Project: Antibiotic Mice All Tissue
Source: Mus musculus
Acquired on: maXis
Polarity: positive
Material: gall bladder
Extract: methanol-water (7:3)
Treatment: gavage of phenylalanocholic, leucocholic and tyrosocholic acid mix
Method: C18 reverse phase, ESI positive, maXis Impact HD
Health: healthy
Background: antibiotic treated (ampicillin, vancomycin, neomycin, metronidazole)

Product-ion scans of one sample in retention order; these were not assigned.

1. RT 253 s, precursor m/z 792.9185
126.0200 15
337.2479 8
355.2704 5
373.2716 4
462.2661 39
463.2762 9
465.2848 4
480.2785 100
481.2185 4
481.2811 27
482.2752 11
498.2819 14
499.3010 5
500.2052 6

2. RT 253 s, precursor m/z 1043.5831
116.0734 13
126.0211 6
461.2642 4
462.2677 12
463.2807 4
480.2785 100
481.2798 20
482.2764 12
498.2913 54
499.3006 5
516.2250 4
516.2981 34
517.2958 9
532.2941 11
533.2881 7
533.3282 16
538.2771 32
539.2900 5
540.2744 6
785.9424 4
1031.5905 55
1032.5900 41
1033.6089 23
1034.6031 14

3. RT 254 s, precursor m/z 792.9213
126.0200 11
337.2498 6
355.2590 4
462.2686 21
463.2641 5
463.2953 5
464.2676 5
465.2674 4
480.2752 100
481.2798 31
482.2799 10
498.2855 10
500.2182 6

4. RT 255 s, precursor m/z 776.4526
126.0212 5
462.2661 23
463.2686 7
480.2762 100
481.2803 31
482.2770 9
498.2861 24
499.2905 9
516.2971 7

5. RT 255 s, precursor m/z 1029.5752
462.2665 20
463.2713 5
480.2779 100
481.2811 25
482.2773 6
498.2880 26
499.2912 6
516.2997 9

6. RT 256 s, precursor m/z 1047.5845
460.2546 12
462.2677 14
463.2716 7
478.2645 25
479.2678 6
480.2771 100
481.2768 28
482.2807 6
496.2744 11
497.2717 6
498.2858 25
514.2881 14
515.2988 6
516.3033 12
532.2970 37
533.2979 16
538.2886 14
1031.6035 7

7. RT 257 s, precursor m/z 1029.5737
462.2674 18
463.2696 5
480.2778 100
481.2805 24
482.2783 6
496.2712 13
498.2877 25
499.2904 7
514.2823 5
516.2986 9

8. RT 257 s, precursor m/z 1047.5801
126.0175 4
355.2596 4
460.2497 19
462.2704 27
463.2689 8
478.2580 25
479.2707 7
480.2769 100
481.2804 33
496.2713 32
497.2731 9
498.2891 29
499.2857 11
514.2791 21
516.2963 18
517.2908 5
517.3280 4
532.2903 52
533.3004 15
534.2843 6
536.2633 6
538.2769 8
1015.5338 4
1031.5975 9
1032.6284 5
1033.5492 6
1033.6090 4

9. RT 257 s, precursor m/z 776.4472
126.0207 6
462.2677 25
463.2724 6
478.2639 5
480.2778 100
481.2799 39
482.2781 10
496.2750 12
497.2808 6
498.2885 25
499.2919 10
514.2817 5
516.2966 7

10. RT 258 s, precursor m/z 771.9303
126.0226 7
335.2352 6
460.2537 9
462.2647 22
463.2717 5
478.2610 31
479.2635 8
480.2760 85
481.2796 18
482.2805 7
496.2719 100
497.2751 30
498.2834 24
499.2851 5
514.2825 51
515.2858 16
516.2958 10

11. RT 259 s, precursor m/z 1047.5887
126.0221 4
462.2654 5
478.2553 12
480.2686 12
481.2756 5
496.2720 30
497.2808 18
498.2769 13
499.2921 4
514.2798 43
515.2810 17
516.3024 8
520.2618 8
530.2823 6
531.3025 11
532.2952 100
533.2997 16
534.2904 12
536.2583 14
537.2670 4
538.2683 4
1029.5637 6
1045.5743 7

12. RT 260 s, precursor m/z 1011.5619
462.2682 20
463.2701 5
478.2614 4
480.2778 33
481.2792 7
496.2733 25
497.2744 7
498.2888 100
499.2922 25
500.2885 8

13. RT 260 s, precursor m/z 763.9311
126.0212 6
208.0633 8
337.2520 8
371.2549 5
386.1966 6
460.2542 7
462.2689 38
463.2683 7
478.2609 6
480.2732 37
481.2892 7
496.2711 100
497.2792 19
498.2829 77
499.2888 26
500.2810 8
514.2802 13

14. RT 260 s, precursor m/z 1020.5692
462.2652 10
478.2600 15
480.2847 32
482.2878 11
496.2202 6
496.2718 73
497.1786 7
497.2801 24
498.2885 100
499.2924 35
500.2878 16
514.2842 13
515.3066 10
516.3016 23
531.3071 7
702.3696 5
991.5595 8
993.5252 9
993.5621 12
994.5493 13
1009.5342 5
1010.4944 7
1011.4578 6
1011.5522 28
1012.5571 16
1013.5639 10
1014.5198 5
1014.5864 14

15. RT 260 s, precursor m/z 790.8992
108.0104 5
126.0248 22
149.0209 5
243.1339 5
337.2512 8
460.2567 5
462.2726 26
463.2729 17
464.2586 5
478.2636 25
479.2673 6
480.1989 5
480.2779 52
481.2784 5
496.2169 6
496.2702 100
497.2792 39
498.2769 15
499.2808 5
500.2129 5
514.2863 9
532.3236 5
536.2152 6
536.2737 12
537.2568 7
538.2744 6
539.2886 5
550.1857 5

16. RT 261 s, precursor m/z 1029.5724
460.2574 4
462.2693 31
463.2702 8
478.2621 14
479.2670 5
480.2794 61
481.2842 16
496.2748 100
497.2778 30
498.2853 22
499.2914 6
514.2860 10
515.2891 4
516.3026 6

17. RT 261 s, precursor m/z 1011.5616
126.0187 6
462.2705 17
463.2667 8
478.2592 11
479.2615 5
480.2762 44
481.2803 12
496.2721 28
497.2702 8
498.2874 100
499.2912 27
500.2893 7
514.2868 5

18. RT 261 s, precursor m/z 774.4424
126.0220 10
337.2518 6
353.2441 4
355.2657 4
460.2463 6
462.2662 38
463.2657 10
478.2617 17
480.2111 5
480.2779 100
481.2791 26
482.2750 7
483.2717 5
496.2726 72
497.2739 24
498.2367 4
498.2865 35
499.2918 13
514.2793 15
515.2893 5
516.2997 10

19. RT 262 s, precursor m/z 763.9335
126.0213 14
303.1105 5
335.2364 4
350.3583 4
353.2446 7
355.2329 4
460.2057 7
460.2511 14
461.2575 7
462.2104 6
462.2629 19
463.2385 4
463.2690 7
464.2592 4
478.2590 31
479.2700 9
480.2785 54
481.2744 18
482.2730 6
496.2107 11
496.2756 100
497.2708 30
497.3105 10
498.2878 51
499.2806 12
500.2823 6
514.2818 8
520.2778 5

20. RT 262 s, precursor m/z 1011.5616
126.0213 5
460.2503 4
462.2646 9
478.2602 15
479.2654 6
480.2756 20
481.2805 6
496.2713 100
497.2743 29
498.2832 31
499.2867 10

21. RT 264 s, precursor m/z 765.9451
337.2524 10
462.2671 100
463.2713 27
464.2783 18
480.2779 69
481.2823 22
482.2816 7
498.2892 73
499.2924 22
500.2928 7
516.3004 42
517.3050 13

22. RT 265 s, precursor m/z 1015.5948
337.2494 8
462.2671 100
463.2699 33
464.2773 15
465.2839 5
480.2778 76
481.2798 21
482.2810 7
498.2887 56
499.2888 20
500.2894 6
516.2988 25
517.2999 6

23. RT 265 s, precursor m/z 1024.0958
462.2679 20
463.2683 9
480.2775 39
481.2796 9
482.2850 4
496.2711 5
498.2891 88
499.2924 21
500.2909 9
516.2982 100
517.3029 25
518.3004 8
1013.5685 4
1015.5941 45
1016.5956 36
1017.6097 13

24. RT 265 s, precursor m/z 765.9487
337.2506 13
462.2668 100
463.2708 29
464.2719 13
465.2878 5
480.2774 68
481.2814 22
482.2788 8
498.2881 55
499.2907 19
500.2894 7
516.2993 34
517.3027 10
518.2941 4

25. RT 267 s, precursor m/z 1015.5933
337.2551 9
338.2627 10
462.2656 100
462.3877 4
463.2670 34
464.2776 6
480.1556 5
480.1915 5
480.2735 68
481.2756 24
482.2886 8
498.2885 62
499.2960 17
500.3172 5
516.2934 27
518.2969 6

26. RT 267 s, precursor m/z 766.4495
337.2475 17
460.2757 4
462.2640 100
463.2670 36
464.2816 31
480.2785 89
481.2850 35
482.2849 6
498.2906 71
499.2942 32
500.2908 9
516.3024 32
517.3008 9

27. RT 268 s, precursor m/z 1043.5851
337.2500 6
462.2686 26
463.2643 8
480.2819 43
481.2784 13
482.2647 8
498.2841 60
499.2372 4
499.2827 21
500.2835 6
516.2162 5
516.2985 44
517.3061 13
518.3002 6
533.3209 20
534.3245 5
538.2817 13
539.2883 7
1013.5760 7
1031.4149 8
1031.4768 5
1031.5902 100
1032.4741 4
1032.5876 82
1033.5964 30
1034.5948 10
1035.6056 5

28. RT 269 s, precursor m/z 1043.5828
337.2525 4
462.2660 38
463.2703 10
464.2706 4
480.2776 32
481.2874 9
482.2709 5
498.2876 52
499.2912 19
500.2890 6
516.2086 5
516.3030 71
517.3006 13
518.3009 9
533.3271 23
534.3079 6
538.2793 17
539.2881 4
1031.5922 100
1032.5013 5
1032.5968 57
1033.6002 29
1034.5878 19
1035.5765 4

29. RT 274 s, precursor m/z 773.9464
337.2509 8
462.2668 100
463.2696 30
464.2690 8
480.2774 70
481.2808 21
482.2776 6
498.2878 68
499.2918 21
500.2871 6
516.2986 37
517.3018 10

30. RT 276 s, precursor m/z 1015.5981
337.2623 9
338.2552 6
354.1638 5
462.2682 100
463.2686 32
464.2679 14
466.2965 4
480.2770 74
481.2887 22
482.2806 7
498.2233 5
498.2871 88
499.2173 4
499.2914 12
500.2844 9
516.2963 40
517.3137 14
518.2947 4

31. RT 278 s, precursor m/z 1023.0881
337.2476 7
462.2665 33
463.2945 5
464.2716 5
480.2757 45
481.2769 11
482.2647 8
483.2726 5
498.2899 87
499.2877 40
500.2941 14
501.2837 6
502.2811 5
516.3008 100
517.3054 53
518.2996 13
533.3285 7
995.5743 5
1013.4625 5
1013.5790 61
1014.5833 31
1014.7169 7
1015.5768 24
1016.5919 14
1017.5850 16

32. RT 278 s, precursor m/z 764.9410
337.2482 10
338.2539 7
462.1888 4
462.2659 100
463.2702 23
464.2651 15
480.2791 64
481.2780 16
482.2765 4
498.2885 68
499.2900 22
500.2698 5
516.3024 36
517.3005 11
518.3041 5

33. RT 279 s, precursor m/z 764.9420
337.2541 7
338.2538 5
462.2660 100
463.2670 32
464.2727 10
480.2772 83
481.2763 30
482.2842 11
498.2885 56
499.2953 18
500.2999 8
516.2991 32
517.3078 6
518.2997 5

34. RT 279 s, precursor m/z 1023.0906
267.1717 4
329.0873 8
431.2440 4
462.2644 29
463.2628 6
464.2720 18
480.2772 49
481.2785 14
482.2779 6
498.2930 52
499.2934 30
500.2932 12
516.2966 100
517.2957 28
518.2969 9
533.3337 10
554.2339 9
736.9547 5
891.2626 6
995.5759 9
1013.4880 7
1013.5839 55
1014.5841 16
1015.5728 17
1016.5911 8
1017.6712 5

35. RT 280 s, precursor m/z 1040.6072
431.2776 6
462.2621 38
463.2666 10
464.2733 6
480.2833 38
481.2813 17
498.2905 54
499.2954 29
500.2893 6
516.2268 9
516.2542 10
516.2982 64
517.3029 35
518.3022 25
524.2432 6
533.3245 30
534.3350 11
535.3221 7
538.2806 24
539.2733 12
1013.5839 6
1031.5814 100
1032.5973 54
1033.5869 25
1035.5986 5

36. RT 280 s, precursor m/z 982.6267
227.1473 4
337.2491 22
462.2698 100
463.2683 32
464.2676 13
480.2786 69
481.2751 21
482.2827 15
498.2932 55
499.2911 17
500.2991 6
516.2498 6
516.2993 33
517.2969 7

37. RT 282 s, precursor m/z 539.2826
79.0506 6
121.1003 10
126.0223 11
128.0230 10
148.0042 100
150.0019 11
151.0105 6
203.1774 6
210.0049 6
225.1629 7
230.0491 6
281.2353 7
299.1419 10
337.2572 17
338.2585 9
377.2498 7
395.2546 26
413.2686 32
462.2688 10
465.2741 8
484.2455 39
485.2478 8
486.2467 8
502.2532 12
504.2493 12
518.2332 7
520.2728 18
536.2248 9

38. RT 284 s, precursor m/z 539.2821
148.0036 100
149.9970 11
164.9776 5
168.1272 6
175.0821 6
213.1586 6
214.1290 6
231.1222 6
281.2345 5
296.1947 6
377.2422 10
378.2668 5
395.2540 25
413.2660 18
414.2618 11
484.2495 24
485.2498 9
486.2424 8
502.2529 17
503.2605 10
504.2161 9
516.1780 6
518.2576 6
519.1852 6
520.2441 9
520.2807 8
536.2372 8
537.2550 8

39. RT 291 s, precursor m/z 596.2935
104.0494 5
120.0743 5
253.1907 8
281.1942 7
299.2419 6
331.2574 6
333.1330 5
391.2169 5
395.2958 6
396.1841 7
540.2983 7
554.2405 5
555.2402 8
558.2499 7
560.3062 7
576.2615 19
578.2309 5
579.2656 5
594.2805 100
596.2932 71

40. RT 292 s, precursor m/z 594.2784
143.1201 4
148.0032 7
162.0505 4
184.0809 6
243.1754 4
244.0945 5
301.1452 5
462.2634 8
516.1839 4
528.2628 5
535.1939 4
554.2344 11
556.2153 5
576.1838 4
576.2641 32
577.2725 5
578.2849 10
579.2910 5
594.2808 100

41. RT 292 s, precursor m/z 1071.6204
384.2780 4
462.2714 15
463.2687 10
480.2786 26
481.2838 9
498.2915 16
502.3058 20
503.3011 7
504.3117 7
513.3027 4
516.2999 13
520.1797 5
520.3085 100
521.3093 52
521.3618 6
522.3260 28
523.3354 12
538.2730 9
538.3276 13
554.3243 4
556.3310 54
557.3339 14
558.3439 9
559.3360 6
578.3162 9
579.3296 4
866.8835 4
1071.6066 5

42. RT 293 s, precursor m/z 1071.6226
377.2814 5
463.2685 5
480.2827 11
492.2342 4
498.2917 17
502.2975 22
503.3104 5
504.3069 5
514.2606 5
516.2981 13
518.2619 5
520.3094 100
521.3172 38
522.3224 37
523.3321 5
538.3282 9
556.3322 50
557.3310 15
558.3448 7

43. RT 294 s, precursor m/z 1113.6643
147.9484 5
378.1966 6
502.3033 20
503.2761 6
504.3149 12
505.2985 12
512.2908 5
516.3063 7
520.2265 5
520.3041 100
521.3128 45
522.3220 52
523.3270 23
524.3173 13
538.3188 6
539.3273 7
540.3295 6
556.3278 25
557.3381 5
558.3424 21
578.3148 6
580.3262 11
581.3158 5
857.3992 6
1009.4714 5
1027.9271 5
1045.5283 5
1111.5573 5

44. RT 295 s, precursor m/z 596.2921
110.0731 7
126.0251 12
151.0714 6
192.0577 6
242.1856 7
330.1391 6
462.2678 8
522.2868 6
554.2352 21
555.2319 5
558.2603 10
560.2585 6
572.2396 6
576.2731 5
578.2893 13
579.2928 12
582.3183 6
594.2780 44
596.2932 100

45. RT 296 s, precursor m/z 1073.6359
394.2043 7
462.2679 18
480.2737 8
480.3015 8
481.2689 20
498.2839 34
499.2948 10
504.3248 8
505.3050 7
516.2941 14
517.2882 8
520.3078 41
521.3029 9
522.2417 7
522.3244 100
523.3292 43
524.3262 13
537.8355 5
540.3141 7
555.3058 7
556.3276 10
558.3433 17
574.3706 6
580.3344 6
1052.5818 6

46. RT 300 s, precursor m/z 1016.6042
462.2690 19
464.2830 100
465.2848 29
466.2809 10
480.2802 26
481.2857 10
482.2949 49
483.2965 18
484.3004 4
498.2851 19
499.2932 7
500.3098 14
501.2981 4
514.2979 4
516.3016 11
517.3263 8
518.3374 5
522.2946 11
523.2919 6

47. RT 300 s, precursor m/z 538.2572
123.1139 6
148.0053 19
178.1278 4
215.1772 4
233.1968 4
240.1782 4
287.1757 4
397.3072 4
423.3298 4
488.2543 4
502.2300 15
504.2895 5
516.0654 4
518.2050 4
519.2051 8
519.2480 4
520.2379 25
521.2484 4
538.2541 100

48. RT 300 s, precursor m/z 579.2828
184.0727 5
223.2078 4
233.0619 4
464.2861 4
502.2202 4
520.2354 8
538.2513 100
539.2538 32
540.2380 7
556.2601 79
557.2642 16

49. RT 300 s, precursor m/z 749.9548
464.2835 100
465.2868 28
466.2843 8
482.2939 36
483.2990 10
500.3055 5

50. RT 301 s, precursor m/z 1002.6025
464.2817 100
465.2856 32
466.2842 9
482.2931 37
483.2949 13
500.3027 9

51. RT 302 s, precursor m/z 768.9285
339.2619 4
462.2758 5
464.1972 4
464.2829 100
465.2874 27
466.2775 15
482.2902 23
483.2990 6
522.2855 8
